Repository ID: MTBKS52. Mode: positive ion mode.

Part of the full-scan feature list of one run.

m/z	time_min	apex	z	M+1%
606.548	15.24	5.1e1	-	-
510.472	15.24	4.5e1	-	-
534.464	15.24	4.3e1	-	-
505.209	15.24	3.4e1	-	-
506.433	15.24	3.2e1	-	-
114.019	15.24	2.8e1	-	-
579.532	15.24	2.7e1	-	-
577.495	15.24	2.4e1	-	-
649.600	15.24	2.2e1	-	-
465.241	15.24	1.8e1	-	-
564.513	15.25	5.9e1	-	-
145.959	15.25	5.1e1	-	-
624.592	15.25	3.3e1	-	-
498.479	15.25	2.9e1	-	-
670.577	15.25	2.4e1	-	-
471.297	15.26	6.2e1	-	-
284.904	15.26	3.6e1	-	-
600.372	15.26	3.3e1	-	-
286.896	15.26	2.4e1	-	-
603.517	15.26	2.1e1	-	-
456.429	15.26	2.0e1	-	-
518.442	15.26	1.9e1	-	-
540.524	15.26	3.9e1	-	-
508.450	15.26	3.8e1	-	-
632.569	15.26	3.5e1	-	-
605.541	15.26	2.5e1	-	-
313.895	15.26	2.4e1	-	-
623.579	15.26	2.1e1	-	-
584.571	15.26	2.0e1	-	-
182.963	15.27	6.6e1	-	-
568.547	15.27	3.6e1	-	-
113.969	15.27	3.5e1	-	-
563.491	15.27	3.0e1	-	-
100.964	15.27	2.5e1	-	-
497.461	15.27	1.8e1	-	-
125.975	15.27	1.5e1	-	-
646.584	15.28	3.0e1	-	-
466.337	15.28	1.8e1	-	-
186.975	15.29	6.0e1	-	-
648.610	15.29	4.4e1	-	-
519.102	15.30	6.4e1	-	-
522.465	15.30	4.7e1	-	-
357.283	15.30	4.4e1	-	-
512.487	15.30	3.8e1	-	-
101.017	15.30	3.0e1	-	-
597.567	15.30	2.6e1	-	-
525.482	15.30	2.2e1	-	-
634.366	15.30	1.5e1	-	-
569.154	15.31	5.6e1	-	-
636.589	15.31	4.3e1	-	-
339.275	15.31	4.1e1	-	-
622.584	15.31	4.0e1	-	-
556.136	15.31	3.9e1	-	-
600.377	15.31	3.1e1	-	-
638.592	15.31	2.9e1	-	-
482.448	15.31	2.8e1	-	-
602.510	15.31	2.2e1	-	-
167.989	15.31	1.7e1	-	-
229.142	15.31	1.5e1	-	-
620.570	15.31	5.1e1	1	39
615.211	15.31	5.0e1	-	-
265.243	15.31	4.7e1	-	-
101.512	15.31	4.6e1	-	-
570.152	15.31	3.8e1	-	-
138.983	15.31	3.2e1	-	-
660.590	15.31	3.0e1	-	-
630.544	15.31	2.5e1	-	-
554.391	15.31	2.3e1	-	-
337.258	15.31	2.1e1	-	-
715.136	15.31	2.1e1	-	-
527.497	15.31	1.6e1	-	-
828.472	15.32	5.5e1	-	-
524.482	15.32	5.4e1	-	-
532.450	15.32	3.6e1	-	-
595.551	15.32	3.1e1	-	-
146.983	15.32	2.9e1	-	-
521.458	15.33	1.9e1	-	-
186.979	15.34	6.8e1	-	-
596.566	15.34	4.0e1	-	-
650.609	15.34	3.5e1	-	-
601.370	15.34	2.9e1	-	-
494.770	15.34	1.8e1	-	-
478.425	15.34	1.5e1	-	-
185.987	15.34	1.5e1	-	-
113.521	15.34	1.5e1	-	-
427.277	15.35	6.9e1	1	31
554.537	15.35	4.0e1	-	-
507.438	15.35	1.8e1	-	-
182.967	15.36	7.7e1	-	-
383.251	15.36	5.3e1	-	-
576.506	15.36	5.2e1	-	-
142.993	15.36	4.2e1	-	-
644.567	15.36	3.3e1	-	-
658.583	15.36	2.6e1	-	-
553.517	15.36	2.4e1	-	-
542.548	15.36	2.2e1	-	-
583.565	15.36	2.0e1	-	-
215.123	15.36	1.6e1	-	-
686.629	15.37	1.9e1	-	-
663.610	15.37	1.9e1	-	-
